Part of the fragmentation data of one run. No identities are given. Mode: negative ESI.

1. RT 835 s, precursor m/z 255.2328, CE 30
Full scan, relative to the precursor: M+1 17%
strong (>30%): 255.232
weak (<5%): 87.009

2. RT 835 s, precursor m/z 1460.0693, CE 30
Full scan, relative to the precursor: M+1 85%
strong (>30%): 281.249
medium (5-30%): 255.233 267.233 268.237 269.249 282.252 716.516 717.532 742.533 743.544
weak (<5%): 196.039 267.266 270.255 281.215 478.292 619.047 945.312 1037.150

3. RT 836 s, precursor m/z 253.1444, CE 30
strong (>30%): 209.155
medium (5-30%): 253.147

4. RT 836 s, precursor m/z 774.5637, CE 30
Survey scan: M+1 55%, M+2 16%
strong (>30%): 281.249 774.568
medium (5-30%): 267.233 268.237 282.254
weak (<5%): 86.064 130.846 269.247 277.314 283.265 347.887 492.313 510.324 742.535

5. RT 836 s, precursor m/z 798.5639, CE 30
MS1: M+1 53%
strong (>30%): 267.233 281.248
medium (5-30%): 255.234 269.250 279.233 281.285 282.252 295.263 307.265 716.523 798.564
weak (<5%): 717.536

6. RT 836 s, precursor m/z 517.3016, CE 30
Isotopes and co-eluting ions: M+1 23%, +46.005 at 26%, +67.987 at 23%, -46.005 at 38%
strong (>30%): 59.014 87.010 99.045 229.847 270.758 370.231 478.789

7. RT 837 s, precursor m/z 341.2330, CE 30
strong (>30%): 59.014 87.009 341.235
medium (5-30%): 74.374 110.294

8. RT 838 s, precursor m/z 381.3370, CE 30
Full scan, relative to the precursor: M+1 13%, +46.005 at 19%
strong (>30%): 381.333
medium (5-30%): 52.073 255.949 256.947

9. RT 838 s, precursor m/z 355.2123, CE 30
strong (>30%): 52.780 85.551 135.524 157.664 333.381

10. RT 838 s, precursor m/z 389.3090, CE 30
strong (>30%): 59.014
medium (5-30%): 112.471
weak (<5%): 149.314

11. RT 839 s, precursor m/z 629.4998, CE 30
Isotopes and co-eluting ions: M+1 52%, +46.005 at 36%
strong (>30%): 76.765 178.414 456.809

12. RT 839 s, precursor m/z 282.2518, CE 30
strong (>30%): 282.252
medium (5-30%): 64.579 78.557 83.798 114.694 135.617 207.582

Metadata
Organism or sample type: Caenorhabditis elegans
Mass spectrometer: Thermo Orbitrap ID-X Tribrid
Method: negative mode lipidomics, C18
Genotype: wild type
Medium: NGM plates with OP50, 51 mM NaCl
Time: day 1 adult
Material: whole worms (day 1 adults)
This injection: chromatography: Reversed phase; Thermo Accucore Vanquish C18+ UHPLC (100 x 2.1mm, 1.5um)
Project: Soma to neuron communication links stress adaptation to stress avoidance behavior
